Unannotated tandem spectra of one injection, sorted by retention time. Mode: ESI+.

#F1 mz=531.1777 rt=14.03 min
89.0625: 1, 395.1835: 32, 531.1776: 100

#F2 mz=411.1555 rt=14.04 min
80.0507: 38, 133.0667: 39, 217.0173: 100, 248.1974: 40, 353.1246: 48, 353.1405: 32

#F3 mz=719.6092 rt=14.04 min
131.0848: 3, 355.3040: 3, 356.3056: 3, 384.3270: 22, 385.3275: 25, 401.3550: 18, 402.3568: 28, 666.5980: 100, 684.5812: 3, 684.6162: 11, 702.6140: 57, 719.6060: 30

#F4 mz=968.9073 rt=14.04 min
384.3278: 16, 386.3439: 19, 401.3485: 9, 403.3755: 11, 665.6012: 10, 666.5964: 22, 667.5684: 5, 667.6180: 100, 667.6526: 11, 668.6144: 38, 739.5859: 66, 950.8756: 11, 951.8649: 44, 951.9067: 48

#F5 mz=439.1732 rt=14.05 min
80.0499: 16, 105.0677: 5, 108.0548: 4, 133.0643: 9, 163.0775: 6, 164.0751: 7, 276.2300: 13, 318.2763: 21, 353.1509: 6, 354.1222: 4, 360.3273: 27, 371.1455: 6, 397.1081: 5, 439.1714: 100

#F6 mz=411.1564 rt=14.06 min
80.9485: 2, 89.0581: 2, 98.9243: 3, 121.0691: 2, 217.0202: 13, 239.1499: 2, 353.1349: 4, 353.1594: 3, 411.1580: 100

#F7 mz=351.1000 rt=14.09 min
71.0839: 1, 101.0627: 2, 254.8736: 8, 258.8668: 6, 351.1001: 100

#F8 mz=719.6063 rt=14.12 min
355.2965: 2, 356.2976: 3, 384.3235: 18, 385.3271: 29, 401.3531: 14, 402.3546: 17, 666.5973: 100, 684.6084: 18, 702.6158: 51, 719.6028: 33

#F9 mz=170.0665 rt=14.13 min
66.0214: 8, 68.9837: 100, 84.9601: 5, 85.0324: 2, 86.9932: 27, 87.9561: 2, 110.0090: 18

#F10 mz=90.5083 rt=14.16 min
40.0225: 3, 41.0293: 6, 49.9895: 5, 56.9680: 5, 57.9367: 100, 73.9306: 2, 81.9568: 3, 83.9376: 18, 83.9974: 2, 84.9452: 5

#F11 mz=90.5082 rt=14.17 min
40.0198: 3, 41.0290: 7, 49.9894: 5, 56.9669: 5, 57.9360: 100, 73.9296: 4, 83.9372: 14, 83.9959: 3, 84.9468: 4

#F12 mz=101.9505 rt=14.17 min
41.0442: 11, 41.0512: 2, 42.0387: 18, 43.0220: 29, 43.0588: 4, 55.9605: 100, 56.9656: 3, 58.0678: 12, 60.0470: 20, 71.9533: 48, 74.0977: 7, 101.9502: 29

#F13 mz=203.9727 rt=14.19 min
40.9741: 12, 59.9329: 31, 74.9321: 15, 75.9268: 81, 84.9605: 100, 85.9774: 11, 98.9635: 14, 98.9738: 18, 100.9561: 11, 101.9519: 57, 102.9269: 14, 114.9621: 29, 116.9522: 91, 126.9671: 13

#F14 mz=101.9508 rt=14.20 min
41.0416: 50, 42.0357: 43, 43.0213: 66, 43.0558: 17, 55.9582: 100, 56.9410: 26, 58.0637: 27, 60.0431: 32, 60.0557: 9, 71.9529: 74, 72.9325: 13, 73.9389: 10, 74.0938: 7, 101.9499: 41

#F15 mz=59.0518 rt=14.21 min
41.0440: 10, 42.0134: 11, 42.0229: 3, 43.0206: 100, 44.0284: 2, 53.0058: 3, 59.0505: 14

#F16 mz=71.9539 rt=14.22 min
55.9590: 37, 56.9647: 7, 71.9536: 100

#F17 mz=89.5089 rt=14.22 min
55.9362: 31, 56.9381: 2, 61.0275: 3, 68.9949: 5, 71.9277: 6, 72.9369: 13, 79.9436: 5, 81.9383: 100, 82.9400: 3, 82.9968: 4

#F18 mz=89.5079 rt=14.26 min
54.9402: 2, 55.9369: 38, 68.9942: 3, 71.9327: 4, 72.9392: 12, 79.9439: 3, 81.9388: 100, 82.9387: 4, 82.9968: 3

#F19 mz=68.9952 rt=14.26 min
40.0205: 5, 55.9355: 100

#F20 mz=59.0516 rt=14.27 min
41.0427: 13, 42.0140: 19, 43.0210: 100, 44.0259: 3, 59.0517: 5

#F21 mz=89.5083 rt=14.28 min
43.0210: 4, 55.9371: 30, 68.9961: 4, 71.9310: 6, 72.9386: 16, 80.9410: 4, 81.9389: 100, 82.9381: 3, 82.9982: 3

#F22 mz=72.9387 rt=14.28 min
41.0302: 13, 42.0135: 17, 43.0205: 100, 49.9903: 24, 53.0394: 5, 55.0548: 25, 55.9360: 25, 72.9387: 42

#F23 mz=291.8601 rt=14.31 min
55.9355: 22, 72.9366: 31, 84.9606: 72, 127.8794: 36, 130.9806: 26, 140.9061: 22, 143.8594: 25, 156.8890: 29, 170.8666: 33, 172.8629: 100, 172.9964: 30, 192.8507: 26, 231.9076: 28, 246.8607: 29

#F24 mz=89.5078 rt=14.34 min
55.9367: 29, 61.0322: 3, 71.9313: 8, 72.9372: 9, 81.9391: 100, 82.9379: 2, 82.9974: 8

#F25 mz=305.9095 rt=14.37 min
56.9658: 20, 84.9605: 81, 128.8739: 25, 143.8586: 28, 143.8814: 25, 144.8702: 25, 156.8912: 28, 157.8947: 29, 172.8617: 100, 185.8878: 21, 186.9170: 50, 201.8870: 44, 202.8715: 52, 246.8624: 28

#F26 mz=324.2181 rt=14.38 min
46.0683: 71, 84.9610: 90, 87.0472: 43, 115.0769: 25, 128.8949: 58, 149.0219: 100, 156.8926: 29, 172.8683: 28, 192.8512: 26, 202.8983: 51, 204.8921: 24, 220.8804: 31, 222.8563: 60, 265.8609: 28

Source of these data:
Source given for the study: unidentified soil organisms
MS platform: TripleTOF 5600
Study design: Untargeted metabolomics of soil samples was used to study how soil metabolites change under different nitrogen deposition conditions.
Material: soil
Method: positive mode, TripleTOF 5600
Study: Nitrogen deposition soil samples
